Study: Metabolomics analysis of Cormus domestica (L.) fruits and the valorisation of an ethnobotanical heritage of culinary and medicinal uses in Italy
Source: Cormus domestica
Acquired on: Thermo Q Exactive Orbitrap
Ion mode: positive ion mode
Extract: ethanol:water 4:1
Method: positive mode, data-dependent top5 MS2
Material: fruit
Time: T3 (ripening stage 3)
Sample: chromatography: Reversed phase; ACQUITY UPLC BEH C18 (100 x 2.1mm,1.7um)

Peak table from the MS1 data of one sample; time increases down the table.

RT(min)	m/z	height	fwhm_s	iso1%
4.76	95.085	6.8e5	23	-
4.77	353.217	6.3e6	4	-
4.77	173.153	4.0e6	4	-
4.77	353.157	3.4e6	4	19
4.77	191.164	3.0e6	4	-
4.77	373.183	2.3e6	4	-
4.77	155.143	1.4e6	3	-
4.77	137.132	9.4e5	4	-
4.77	321.131	7.5e5	6	-
4.79	235.094	2.7e6	4	-
4.79	229.104	1.1e6	3	-
4.79	334.222	5.9e5	3	-
4.79	348.201	5.2e5	7	-
4.80	259.071	1.8e6	6	-
4.80	281.136	1.0e6	25	-
4.80	248.113	6.8e5	4	-
4.80	254.115	4.9e5	3	-
4.81	265.105	3.2e6	5	14
4.81	141.091	2.1e6	21	-
4.81	181.083	2.1e6	17	-
4.81	288.180	1.1e6	5	-
4.81	260.149	9.2e5	5	-
4.83	191.068	6.0e6	4	-
4.83	269.136	5.6e6	3	13
4.83	306.191	3.3e6	3	-
4.83	278.160	2.7e6	3	-
4.83	109.065	2.6e6	7	-
4.83	232.154	1.4e6	4	-
4.83	299.089	1.3e6	3	-
4.83	204.123	1.2e6	4	-
4.83	367.173	6.3e5	11	-
4.83	292.175	5.1e5	10	-
4.84	277.105	3.3e6	3	-
4.84	293.136	1.6e6	8	15
4.84	300.180	1.2e6	3	-
4.84	272.149	1.2e6	3	-
4.84	345.115	7.5e5	3	-
4.84	505.225	5.1e5	5	-
4.85	183.062	9.1e5	5	-
4.87	227.089	5.2e6	3	-
